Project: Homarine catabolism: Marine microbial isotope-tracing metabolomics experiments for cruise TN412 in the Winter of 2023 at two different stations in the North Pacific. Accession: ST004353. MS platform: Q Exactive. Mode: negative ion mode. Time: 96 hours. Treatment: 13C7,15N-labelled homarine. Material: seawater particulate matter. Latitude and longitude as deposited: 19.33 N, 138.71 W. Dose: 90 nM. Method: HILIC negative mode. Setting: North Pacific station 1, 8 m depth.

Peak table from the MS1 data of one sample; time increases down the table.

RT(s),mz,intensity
532,95.979,1.5e5
532,355.099,4.0e4
533,377.983,3.9e4
533,162.959,1.7e5
533,80.011,8.9e4
533,228.932,8.8e4
533,146.045,3.6e4
533,294.904,3.2e4
533,212.877,3.0e4
534,146.965,1.9e5
534,122.967,1.4e5
534,188.939,1.1e5
534,150.041,8.8e4
534,166.957,8.1e4
534,114.934,4.8e4
535,140.071,3.4e4
536,199.170,4.9e4
536,283.638,4.4e4
537,160.097,4.7e4
537,61.037,4.4e4
539,136.891,1.1e5
539,102.055,1.1e5
539,66.009,6.9e4
539,118.941,5.7e4
539,74.024,4.0e4
539,215.010,3.6e4
540,78.918,6.0e4
540,96.969,5.2e4
540,235.954,3.8e4
540,152.035,2.4e4
541,151.039,9.8e4
541,61.004,6.6e4
541,226.911,3.4e4
542,172.023,1.2e5
542,114.935,4.2e4
543,61.027,7.2e4
543,61.017,6.7e4
543,123.901,2.3e4
544,133.015,5.4e4
544,107.049,4.0e4
544,361.068,2.2e4
544,101.023,4.9e4
545,212.017,7.9e4
545,103.998,7.9e4
545,377.143,4.3e4
545,238.128,3.5e4
546,127.947,2.4e4
547,106.040,2.5e5
547,107.035,8.1e4
547,109.040,6.0e4
547,108.995,4.9e4
547,65.013,3.6e4
548,206.047,1.2e5
548,175.061,4.9e4
548,101.980,3.7e4
549,90.970,2.2e5
549,100.985,2.1e5
549,194.906,1.6e5
549,117.928,1.3e5
549,112.985,7.2e4
549,144.975,4.8e4
549,99.925,4.4e4
549,72.992,4.0e4
549,232.925,3.9e4
549,211.278,3.6e4
549,239.113,3.0e4
549,111.019,2.5e4
549,129.055,2.4e4
550,194.939,4.7e4
550,77.969,3.2e4
550,78.966,3.1e4
552,114.935,4.1e4
552,137.035,3.9e4
552,134.972,2.7e4
552,159.066,2.7e4
556,154.947,2.1e5
556,156.943,7.1e4
557,253.093,1.2e5
557,173.957,5.3e4
557,221.154,3.2e4
559,114.935,4.3e4
560,250.037,6.9e4
560,148.112,5.3e4
561,149.045,4.7e4
561,204.913,2.9e4
562,222.915,4.4e4
563,210.059,9.9e4
563,61.027,7.6e4
563,100.056,6.9e4
563,116.071,5.1e4
564,106.040,2.3e5
564,109.040,7.5e4
564,91.029,5.7e4
565,165.894,8.1e4
565,171.138,5.4e4
565,269.961,5.3e4
566,151.025,2.4e5
566,163.896,9.1e4
566,184.007,4.6e4
566,211.278,4.6e4
